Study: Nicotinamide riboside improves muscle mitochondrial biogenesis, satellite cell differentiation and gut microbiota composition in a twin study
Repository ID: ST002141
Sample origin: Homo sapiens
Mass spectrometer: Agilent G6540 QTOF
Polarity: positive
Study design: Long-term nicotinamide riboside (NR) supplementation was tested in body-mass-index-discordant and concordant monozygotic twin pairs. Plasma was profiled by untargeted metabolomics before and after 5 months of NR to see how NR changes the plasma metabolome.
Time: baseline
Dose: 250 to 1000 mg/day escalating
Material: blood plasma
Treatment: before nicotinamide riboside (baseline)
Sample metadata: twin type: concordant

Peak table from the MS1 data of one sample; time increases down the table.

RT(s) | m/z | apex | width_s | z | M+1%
393 | 115.086 | 7.2e2 | 4 | - | -
393 | 158.092 | 6.0e2 | 4 | - | -
393 | 251.184 | 4.8e2 | 11 | - | -
393 | 469.392 | 4.4e2 | 21 | - | -
393 | 214.058 | 4.2e2 | 2 | - | -
393 | 116.071 | 1.2e3 | 4 | - | -
393 | 212.143 | 6.0e2 | 18 | - | -
393 | 520.114 | 4.1e2 | 2 | - | -
394 | 219.098 | 2.1e3 | 4 | - | -
395 | 164.092 | 1.6e3 | 2 | - | -
395 | 227.175 | 9.5e2 | 7 | - | -
395 | 736.991 | 1.0e3 | 10 | - | -
395 | 708.503 | 5.8e2 | 24 | - | -
395 | 513.421 | 4.5e2 | 4 | - | -
395 | 198.159 | 4.5e2 | 9 | - | -
396 | 141.958 | 4.3e2 | 13 | - | -
396 | 195.185 | 3.8e2 | 7 | - | -
396 | 244.191 | 8.6e2 | 29 | - | -
396 | 1061.026 | 6.0e2 | 3 | - | -
396 | 302.018 | 4.0e2 | 5 | - | -
396 | 628.498 | 3.9e2 | 15 | - | -
397 | 390.980 | 1.0e3 | 10 | - | -
397 | 276.197 | 6.2e2 | 6 | - | -
397 | 527.437 | 4.9e2 | 2 | - | -
397 | 409.371 | 4.7e2 | 17 | - | -
397 | 147.055 | 4.5e2 | 9 | - | -
398 | 145.076 | 4.6e2 | 16 | - | -
398 | 242.224 | 4.4e2 | 4 | - | -
399 | 223.989 | 7.9e2 | 9 | - | -
399 | 746.957 | 6.5e2 | 13 | - | -
399 | 325.202 | 4.2e2 | 10 | - | -
399 | 308.294 | 7.3e2 | 16 | - | -
399 | 227.171 | 6.2e2 | 4 | - | -
399 | 389.973 | 6.2e2 | 15 | - | -
399 | 123.055 | 4.6e2 | 7 | - | -
399 | 748.965 | 4.3e2 | 7 | - | -
399 | 725.983 | 4.1e2 | 7 | - | -
400 | 199.129 | 7.2e2 | 9 | - | -
400 | 171.076 | 6.1e2 | 10 | - | -
400 | 322.284 | 5.9e2 | 6 | - | -
400 | 377.325 | 5.4e2 | 46 | - | -
400 | 156.113 | 4.3e2 | 13 | - | -
400 | 266.223 | 4.2e2 | 20 | - | -
400 | 358.090 | 4.2e2 | 4 | - | -
401 | 272.233 | 6.1e2 | 10 | - | -
401 | 311.314 | 5.8e2 | 24 | - | -
401 | 747.962 | 4.4e2 | 15 | - | -
401 | 148.080 | 4.3e2 | 10 | - | -
401 | 382.990 | 4.2e2 | 10 | - | -
401 | 728.977 | 4.1e2 | 12 | - | -
401 | 112.039 | 3.9e2 | 9 | - | -
401 | 724.982 | 6.2e2 | 12 | - | -
401 | 741.002 | 4.8e2 | 10 | - | -
402 | 419.998 | 8.3e2 | 19 | - | -
402 | 428.337 | 5.5e2 | 29 | - | -
402 | 184.143 | 4.2e2 | 14 | - | -
402 | 523.855 | 4.0e2 | 12 | - | -
403 | 222.113 | 9.8e2 | 18 | - | -
403 | 226.158 | 5.8e2 | 12 | - | -
403 | 497.425 | 3.8e2 | 15 | - | -
404 | 563.093 | 7.6e2 | 2 | - | -
404 | 420.998 | 6.3e2 | 6 | - | -
404 | 336.321 | 5.1e2 | 9 | - | -
404 | 421.999 | 4.8e2 | 16 | - | -
404 | 565.565 | 5.4e2 | 54 | - | -
404 | 562.084 | 4.9e2 | 3 | - | -
405 | 537.535 | 9.2e2 | 24 | - | -
405 | 189.086 | 7.7e2 | 4 | - | -
405 | 584.473 | 6.1e2 | 15 | - | -
405 | 316.321 | 6.1e2 | 4 | - | -
405 | 398.978 | 5.1e2 | 18 | - | -
405 | 277.198 | 4.9e2 | 5 | - | -
405 | 224.176 | 3.8e2 | 5 | - | -
406 | 345.021 | 5.6e2 | 10 | - | -
406 | 707.484 | 4.3e2 | 4 | - | -
406 | 424.975 | 4.3e2 | 10 | - | -
406 | 226.162 | 6.4e2 | 4 | - | -
406 | 171.096 | 5.5e2 | 7 | - | -
406 | 413.266 | 4.8e2 | 9 | - | -
407 | 141.959 | 5.9e2 | 6 | - | -
407 | 237.232 | 5.7e2 | 13 | - | -
407 | 56.049 | 4.5e2 | 7 | - | -
407 | 137.071 | 4.1e2 | 17 | - | -
407 | 199.142 | 6.7e2 | 4 | - | -
407 | 702.539 | 4.1e2 | 15 | - | -
408 | 199.127 | 9.1e2 | 3 | - | -
408 | 185.056 | 9.1e2 | 3 | - | -
408 | 227.175 | 7.8e2 | 11 | - | -
408 | 658.508 | 5.6e2 | 31 | - | -
409 | 112.040 | 4.8e2 | 18 | - | -
409 | 195.186 | 4.6e2 | 13 | - | -
409 | 644.494 | 4.0e2 | 28 | - | -
410 | 157.061 | 1.5e3 | 24 | - | -
410 | 149.023 | 7.3e2 | 5 | - | -
410 | 205.082 | 9.1e2 | 8 | - | -
410 | 423.998 | 5.5e2 | 12 | - | -
410 | 139.050 | 4.0e2 | 8 | - | -
411 | 219.097 | 7.8e2 | 2 | - | -
411 | 384.403 | 4.7e2 | 21 | - | -
412 | 384.347 | 9.7e2 | 23 | - | -
412 | 212.147 | 5.0e2 | 4 | - | -
412 | 382.927 | 4.8e2 | 6 | - | -
412 | 279.161 | 4.2e2 | 14 | - | -
412 | 408.368 | 9.7e2 | 17 | - | -
412 | 59.060 | 4.1e2 | 5 | - | -
413 | 357.250 | 6.0e2 | 2 | - | -
413 | 257.222 | 5.5e2 | 9 | - | -
413 | 325.203 | 4.6e2 | 10 | - | -
413 | 398.372 | 4.1e2 | 3 | - | -
414 | 468.965 | 5.6e2 | 6 | - | -
414 | 293.097 | 5.1e2 | 5 | - | -
414 | 145.076 | 5.1e2 | 7 | - | -
414 | 123.055 | 5.1e2 | 12 | - | -
414 | 485.993 | 4.8e2 | 9 | - | -
414 | 123.085 | 1.2e3 | 24 | - | -
414 | 336.321 | 6.0e2 | 10 | - | -
414 | 162.113 | 5.2e2 | 8 | - | -
414 | 203.063 | 4.1e2 | 15 | - | -
415 | 425.367 | 4.5e2 | 9 | - | -
415 | 312.326 | 4.6e2 | 7 | - | -
415 | 367.995 | 4.5e2 | 3 | - | -
415 | 239.150 | 4.2e2 | 18 | - | -
416 | 212.143 | 6.4e2 | 27 | - | -
416 | 708.513 | 5.2e2 | 16 | - | -
416 | 251.185 | 4.6e2 | 11 | - | -
416 | 358.367 | 4.3e2 | 6 | - | -
417 | 483.408 | 8.0e2 | 26 | - | -
417 | 707.489 | 4.8e2 | 4 | - | -
417 | 222.111 | 5.2e2 | 5 | - | -
418 | 122.054 | 1.0e3 | 4 | - | -
418 | 83.060 | 5.5e2 | 2 | - | -
418 | 534.041 | 5.4e2 | 5 | - | -
419 | 200.041 | 1.7e3 | 4 | - | -
419 | 365.065 | 1.3e3 | 3 | - | -
419 | 373.067 | 9.9e2 | 4 | - | -
419 | 439.382 | 7.4e2 | 23 | - | -
419 | 524.068 | 7.4e2 | 5 | - | -
419 | 217.999 | 5.7e2 | 4 | - | -
419 | 501.081 | 4.5e2 | 5 | - | -
419 | 364.058 | 3.9e2 | 4 | - | -
420 | 130.087 | 1.2e3 | 4 | - | -
420 | 502.086 | 1.2e3 | 4 | - | -
420 | 129.101 | 8.7e2 | 4 | - | -
420 | 226.181 | 5.5e2 | 9 | - | -
420 | 229.198 | 5.3e2 | 44 | - | -
420 | 259.026 | 4.3e2 | 6 | - | -
420 | 225.131 | 7.0e2 | 12 | - | -
420 | 349.094 | 5.3e2 | 4 | - | -
420 | 355.110 | 3.9e2 | 4 | - | -
421 | 242.222 | 3.8e2 | 10 | - | -
421 | 139.123 | 1.5e3 | 4 | - | -
421 | 111.055 | 6.7e2 | 13 | - | -
421 | 157.170 | 5.5e2 | 21 | - | -
421 | 527.434 | 5.3e2 | 35 | - | -
422 | 227.172 | 6.0e2 | 15 | - | -
422 | 336.318 | 5.7e2 | 10 | - | -
422 | 538.538 | 4.2e2 | 18 | - | -
422 | 139.050 | 4.0e2 | 10 | - | -
423 | 312.326 | 5.3e2 | 6 | - | -
423 | 103.051 | 4.9e2 | 6 | - | -
423 | 364.337 | 4.9e2 | 7 | - | -
424 | 126.102 | 1.7e3 | 4 | - | -
424 | 377.327 | 5.2e2 | 18 | - | -
424 | 571.460 | 5.1e2 | 20 | - | -
424 | 181.134 | 4.9e2 | 10 | - | -
425 | 237.233 | 5.5e2 | 32 | - | -
425 | 125.986 | 5.2e2 | 13 | - | -
425 | 125.071 | 5.0e2 | 8 | - | -
425 | 164.074 | 4.5e2 | 3 | - | -
426 | 182.985 | 8.5e2 | 15 | - | -
426 | 333.299 | 5.4e2 | 7 | - | -
426 | 311.314 | 5.4e2 | 10 | - | -
426 | 266.223 | 4.2e2 | 15 | - | -
426 | 171.150 | 4.3e2 | 7 | - | -
427 | 428.337 | 6.4e2 | 12 | - | -
427 | 708.509 | 5.8e2 | 27 | - | -
428 | 243.288 | 6.0e2 | 15 | - | -
428 | 521.128 | 6.5e2 | 3 | - | -
428 | 198.160 | 4.7e2 | 6 | - | -
429 | 197.101 | 2.5e3 | 4 | - | -
429 | 349.230 | 2.4e3 | 2 | - | -
429 | 371.212 | 1.2e3 | 2 | - | -
429 | 130.097 | 1.1e3 | 3 | - | -
429 | 116.070 | 8.8e2 | 4 | - | -
429 | 136.113 | 7.9e2 | 5 | - | -
429 | 90.935 | 5.9e2 | 3 | - | -
429 | 322.285 | 5.4e2 | 11 | - | -
429 | 158.091 | 5.4e2 | 3 | - | -
429 | 186.982 | 4.3e2 | 9 | - | -
429 | 184.145 | 3.9e2 | 15 | - | -
430 | 142.098 | 6.0e2 | 5 | - | -
431 | 435.322 | 1.1e3 | 7 | - | -
431 | 184.986 | 9.0e2 | 9 | - | -
431 | 316.321 | 5.1e2 | 13 | - | -
432 | 282.280 | 4.5e2 | 8 | - | -
432 | 147.077 | 4.7e2 | 2 | - | -
433 | 222.113 | 8.0e2 | 17 | - | -
433 | 340.350 | 4.3e2 | 3 | - | -
435 | 336.322 | 7.0e2 | 7 | - | -
435 | 227.155 | 4.0e2 | 5 | - | -
